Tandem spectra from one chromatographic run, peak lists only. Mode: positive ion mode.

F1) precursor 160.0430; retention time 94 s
- other peaks (up to 15%): 117.1525
- main peaks (over 15%): 97.9650, 106.9894, 112.0259, 113.9655, 121.9715, 141.9571

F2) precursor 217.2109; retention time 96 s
- main peaks (over 15%): 101.0981, 124.8449, 128.9850, 135.0592, 142.9669, 148.0165, 172.0511, 172.9422, 174.9910, 177.0060, 185.0559, 186.9311, 197.0095, 215.0938

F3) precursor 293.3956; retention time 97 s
- main peaks (over 15%): 143.9966, 160.1305, 160.1691, 161.1426, 174.0037, 209.9538, 215.0999, 222.9503, 237.0104, 249.2116, 263.0276, 265.9497, 273.2189, 291.1492

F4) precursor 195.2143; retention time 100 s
- main peaks (over 15%): 105.0696, 105.9546, 133.0847, 136.0206, 144.9460, 146.9363

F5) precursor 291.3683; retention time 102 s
- main peaks (over 15%): 108.0788, 123.1256, 135.8350, 140.1073, 146.1150, 160.1236, 228.9348, 233.1601, 234.8921, 253.0109, 273.2200, 273.2514, 289.2203

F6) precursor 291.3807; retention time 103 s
- main peaks (over 15%): 111.9542, 142.1234, 150.1616, 160.1336, 176.9953, 180.9000, 196.9762, 198.9131, 216.0343, 230.9019, 239.0024, 248.9349, 273.2149, 275.0634

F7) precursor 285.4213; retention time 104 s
- main peaks (over 15%): 99.0439, 139.1128, 161.0414, 162.9992, 163.1444, 164.0756, 167.1021, 193.9991, 212.0318, 223.2205, 227.9875, 237.0286, 242.1536, 274.1831

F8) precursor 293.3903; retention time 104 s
- main peaks (over 15%): 144.0490, 160.0456, 160.0707, 160.1308, 161.1323, 197.8202, 200.9643, 209.9393, 215.1083, 233.0811, 235.0415, 252.2171, 267.8935, 273.2153

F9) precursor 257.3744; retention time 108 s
- main peaks (over 15%): 130.9996, 138.9228, 167.1459, 168.9153, 173.1516, 214.9334, 219.8976, 221.0380, 255.1170

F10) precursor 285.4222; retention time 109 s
- main peaks (over 15%): 101.0561, 130.9427, 133.0894, 194.0020, 195.1206, 230.2224, 240.2440, 265.2427, 268.0077, 268.2651

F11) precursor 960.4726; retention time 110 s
- main peaks (over 15%): 215.1290, 309.8527, 370.2177, 667.4105, 704.9144, 715.8661, 755.2579, 775.7263, 790.5101, 824.2739, 897.1232, 944.7446, 950.9565, 957.9953

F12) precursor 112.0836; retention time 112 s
- other peaks (up to 15%): 90.0065
- main peaks (over 15%): 89.5108

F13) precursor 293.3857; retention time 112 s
- main peaks (over 15%): 114.0909, 116.9588, 158.9175, 160.1296, 161.1376, 181.0288, 188.9799, 197.9744, 203.0431, 207.0320, 216.8661, 235.0449, 273.2189, 291.1629

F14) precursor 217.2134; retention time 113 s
- main peaks (over 15%): 142.9075, 154.9888, 174.9920, 176.1098, 193.0001, 194.9428, 215.0533, 215.0823

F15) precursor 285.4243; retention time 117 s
- main peaks (over 15%): 98.0978, 103.0739, 124.9652, 125.0208, 178.1624, 188.1739, 194.0023, 220.0188, 223.0575, 223.1615, 223.2031, 229.0436, 247.2397, 283.1500

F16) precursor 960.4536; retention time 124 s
- main peaks (over 15%): 333.9095, 447.8132, 633.7781, 680.8317, 791.4942, 795.4009, 802.7411, 805.8788, 844.0017, 849.2240, 865.9241, 895.6329, 897.6766, 910.7923

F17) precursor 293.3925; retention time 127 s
- other peaks (up to 15%): 140.1024, 142.1210, 173.8669, 221.0347, 240.9411, 240.9874, 249.9593
- main peaks (over 15%): 81.0802, 97.0676, 160.1318, 161.1344, 205.1149, 273.2188, 274.2026

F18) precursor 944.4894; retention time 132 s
- main peaks (over 15%): 265.1032, 321.0551, 337.1680, 421.4577, 498.9095, 571.1519, 582.9053, 659.0621, 661.3015, 661.9208, 733.8815, 773.3221, 795.9116, 847.0393

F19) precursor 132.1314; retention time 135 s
- main peaks (over 15%): 113.9642, 114.9659, 114.9979, 115.9537, 116.1080

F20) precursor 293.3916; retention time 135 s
- main peaks (over 15%): 89.9857, 107.0902, 110.0090, 158.1156, 160.1314, 161.1337, 177.1304, 210.0747, 211.9448, 212.0144, 212.9832, 236.8999, 273.2122, 274.2127

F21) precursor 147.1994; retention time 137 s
- other peaks (up to 15%): 132.0218
- main peaks (over 15%): 111.1043, 120.0431, 120.1111, 128.0152, 129.1127, 130.9677, 132.0058, 134.9992, 141.1414

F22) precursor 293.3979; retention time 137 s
- other peaks (up to 15%): 274.9383
- main peaks (over 15%): 143.9035, 160.1318, 190.9929, 191.0726, 207.9749, 209.9336, 236.0403, 237.8658, 273.2220, 273.2516

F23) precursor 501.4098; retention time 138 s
- main peaks (over 15%): 154.0908, 197.9434, 239.9355, 259.0221, 283.1512, 343.9686, 391.9482, 402.0341, 415.0890, 416.9356, 418.4403, 453.5074, 485.1742, 498.7896

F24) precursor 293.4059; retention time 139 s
- other peaks (up to 15%): 124.1100, 275.1856
- main peaks (over 15%): 111.1116, 140.1096, 160.1316, 186.9936, 206.0080, 207.1405, 226.0567, 236.0065, 254.8659, 261.9764, 273.2136, 291.2237

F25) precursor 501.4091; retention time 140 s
- main peaks (over 15%): 183.9395, 191.1852, 277.1099, 321.2118, 323.2406, 349.4221, 354.9562, 368.1220, 411.1052, 413.4607, 451.0781, 464.8616, 481.1893, 498.0696

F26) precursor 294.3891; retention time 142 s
- main peaks (over 15%): 108.9222, 110.0131, 116.9887, 127.1003, 133.9675, 160.1297, 160.1471, 161.1347, 213.9540, 248.0440, 253.0360, 253.0740, 274.2092, 292.8557

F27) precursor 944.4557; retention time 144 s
- main peaks (over 15%): 456.9721, 568.8863, 577.4420, 614.7875, 664.9401, 666.8914, 692.7321, 766.0195, 830.2659, 850.3791, 855.3126, 862.4503, 864.7250, 870.8386

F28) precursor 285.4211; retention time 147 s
- main peaks (over 15%): 111.0801, 125.0962, 131.1088, 146.9941, 153.1560, 187.0289, 187.1650, 208.1096, 226.9370, 233.2026, 240.1821, 242.9810, 244.9888, 247.2394

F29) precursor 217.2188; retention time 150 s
- main peaks (over 15%): 100.9881, 141.0440, 154.9888, 174.9420, 176.0068, 176.9267, 195.0428, 199.9333, 208.0380

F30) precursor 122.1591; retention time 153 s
- main peaks (over 15%): 107.0695, 120.0276, 120.1279

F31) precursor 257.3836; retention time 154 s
- main peaks (over 15%): 115.1196, 123.1145, 131.1108, 153.0231, 179.0262, 184.0961, 189.0206, 195.1259, 198.0189, 199.0899, 205.0836, 210.1064, 219.2074, 245.9521

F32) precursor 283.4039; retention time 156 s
- other peaks (up to 15%): 262.8885
- main peaks (over 15%): 131.0040, 154.0957, 190.0013, 194.0018, 221.0822, 233.2056, 241.0493, 244.9917, 247.2332, 248.1131, 261.7348, 266.2545, 281.1758

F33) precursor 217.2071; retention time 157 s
- main peaks (over 15%): 113.9611, 124.9915, 128.9849, 145.9658, 193.0109, 199.9415, 209.9680, 215.0878

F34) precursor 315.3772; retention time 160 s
- other peaks (up to 15%): 297.1619
- main peaks (over 15%): 138.0890, 142.9787, 163.1465, 199.1348, 219.2015, 225.0017, 225.0823, 238.8701, 264.9767, 272.9980, 276.9178, 297.2477, 313.1675

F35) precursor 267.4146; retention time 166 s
- other peaks (up to 15%): 133.0962, 135.0407
- main peaks (over 15%): 130.0742, 152.9739, 157.8705, 177.9552, 191.0780, 239.1471, 249.0826, 249.1139, 250.1137, 251.2478, 263.9547, 265.1291

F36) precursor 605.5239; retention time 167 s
- main peaks (over 15%): 196.9926, 287.9155, 310.1116, 336.9706, 410.8794, 427.9612, 471.1248, 473.9320, 503.0291, 534.1833

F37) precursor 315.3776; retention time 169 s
- main peaks (over 15%): 149.0639, 155.0183, 196.9718, 212.9046, 212.9801, 223.0658, 225.0912, 225.1121, 225.1449, 280.0856, 295.9386, 299.2476, 301.2986, 313.2183

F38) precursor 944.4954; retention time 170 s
- main peaks (over 15%): 134.9977, 324.9706, 437.0107, 588.7079, 721.8984, 731.8821, 789.9266, 824.7691, 833.8004, 852.5430, 858.8584, 887.4625, 890.1082, 897.5145

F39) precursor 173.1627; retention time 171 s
- main peaks (over 15%): 113.9569, 115.0278, 133.9653, 139.9895, 150.9405, 158.1168, 164.9126

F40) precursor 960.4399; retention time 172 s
- main peaks (over 15%): 331.1263, 581.1960, 625.8928, 631.3357, 657.7395, 676.4306, 719.8101, 742.8295, 829.3535, 851.3937, 863.0979, 866.5797, 866.7905, 871.5422

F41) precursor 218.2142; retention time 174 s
- main peaks (over 15%): 150.9870, 168.9151, 186.9827

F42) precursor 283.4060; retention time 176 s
- main peaks (over 15%): 109.1009, 115.1559, 121.1048, 155.8941, 184.9935, 186.1862, 193.9935, 223.0997, 223.9910, 228.1075, 234.0449, 247.2331, 265.2521, 281.0890

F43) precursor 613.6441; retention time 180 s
- main peaks (over 15%): 298.0135, 300.0298, 367.9735, 378.9478, 383.0103, 475.9314, 485.8627, 493.8736, 547.1244, 547.2035, 566.1982, 598.4919

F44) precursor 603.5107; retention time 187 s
- main peaks (over 15%): 189.9932, 259.1533, 264.9382, 277.9489, 331.1122, 359.9412, 438.9062, 442.1512, 454.8858, 474.8296, 487.1356, 511.9903, 518.0548, 567.8853

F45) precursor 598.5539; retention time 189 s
- main peaks (over 15%): 206.0880, 217.0828, 236.0983, 268.8943, 299.8058, 311.9681, 323.1871, 401.1568, 411.9410, 501.9722, 507.9010, 510.9370, 511.0494, 595.2251

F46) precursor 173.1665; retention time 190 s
- main peaks (over 15%): 125.0962, 125.9849, 130.0130, 132.0058, 133.9262, 150.0131, 154.9640, 171.0373, 171.1101

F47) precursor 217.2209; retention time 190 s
- main peaks (over 15%): 112.1081, 123.9461, 131.0018, 169.0756, 174.9866, 175.9460, 175.9856, 177.0113, 177.0907, 185.0261, 192.0116, 215.0763, 215.1201

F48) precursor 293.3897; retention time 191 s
- main peaks (over 15%): 123.1301, 160.1301, 235.2187, 251.0336, 265.0807, 291.1865

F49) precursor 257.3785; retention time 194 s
- main peaks (over 15%): 98.9766, 120.8751, 145.1234, 163.1594, 164.9920, 166.9581, 167.0327, 176.0173, 184.9531, 195.1039, 196.9733, 203.1281, 215.1989, 229.9718

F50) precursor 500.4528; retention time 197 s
- main peaks (over 15%): 130.9995, 244.8986, 276.9511, 295.1897, 305.0968, 311.0725, 355.2751, 382.2551, 390.9680, 410.9763, 411.9370, 439.0269, 451.1460, 470.8228

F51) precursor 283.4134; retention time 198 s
- main peaks (over 15%): 103.0742, 111.1200, 131.0049, 184.1691, 185.1561, 195.1760, 225.2437, 235.0721, 245.0605, 255.0975, 257.1646, 257.9661, 267.2263, 279.0246

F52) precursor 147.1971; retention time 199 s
- main peaks (over 15%): 105.9587, 111.0257, 120.1084, 132.0675, 144.9843

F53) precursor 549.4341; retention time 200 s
- main peaks (over 15%): 130.0334, 181.0473, 285.9673, 339.9467, 378.2003, 397.9628, 405.8691, 410.9641, 412.9673, 430.0714, 462.4110, 517.9728, 526.5205, 527.4876

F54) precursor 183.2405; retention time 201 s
- other peaks (up to 15%): 100.9300
- main peaks (over 15%): 97.9637, 97.9794, 98.9706, 141.9562, 156.1374, 157.1396, 163.1161, 166.9760

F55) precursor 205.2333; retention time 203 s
- main peaks (over 15%): 79.9430, 103.1066, 135.0222, 145.9756, 158.8196, 162.9967, 171.1023, 178.0081, 178.1183, 179.1209, 183.0098, 185.1157, 189.0153, 189.1329

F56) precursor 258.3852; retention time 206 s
- main peaks (over 15%): 76.9996, 112.9544, 154.1006, 158.9624, 170.9200, 173.1488, 196.9758, 212.0635, 222.9886, 237.0223, 237.0836, 239.7350, 240.9998

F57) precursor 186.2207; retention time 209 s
- main peaks (over 15%): 81.0623, 124.9671, 127.0908, 139.9942, 143.9893, 144.0275, 145.1017, 145.9298, 146.1077, 163.1199, 167.0145, 170.0834, 171.1022, 184.1096

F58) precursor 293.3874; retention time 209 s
- main peaks (over 15%): 160.1344, 161.1373, 209.1126, 245.0106, 249.1422, 253.0868, 273.0343

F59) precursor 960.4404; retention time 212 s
- main peaks (over 15%): 283.9755, 521.1932, 703.8944, 766.9552, 788.2786, 850.6161, 867.9160, 870.7732, 872.0536, 897.8434, 902.2311, 905.8746, 907.5523, 911.9215

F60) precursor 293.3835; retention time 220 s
- main peaks (over 15%): 133.0938, 160.1345, 161.9769, 175.1496, 192.9141, 255.0404, 255.2628, 273.2222, 274.2158, 274.2389, 275.2217

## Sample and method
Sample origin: Homo sapiens
Acquired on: maXis
Study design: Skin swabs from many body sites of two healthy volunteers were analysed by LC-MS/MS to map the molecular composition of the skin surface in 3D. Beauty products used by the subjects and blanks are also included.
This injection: clinical group: healthy; material: skin swab; extract: ethanol-water (1:1); method: electrospray ionization (positive), C18 reverse phase, maXis Impact
Dataset: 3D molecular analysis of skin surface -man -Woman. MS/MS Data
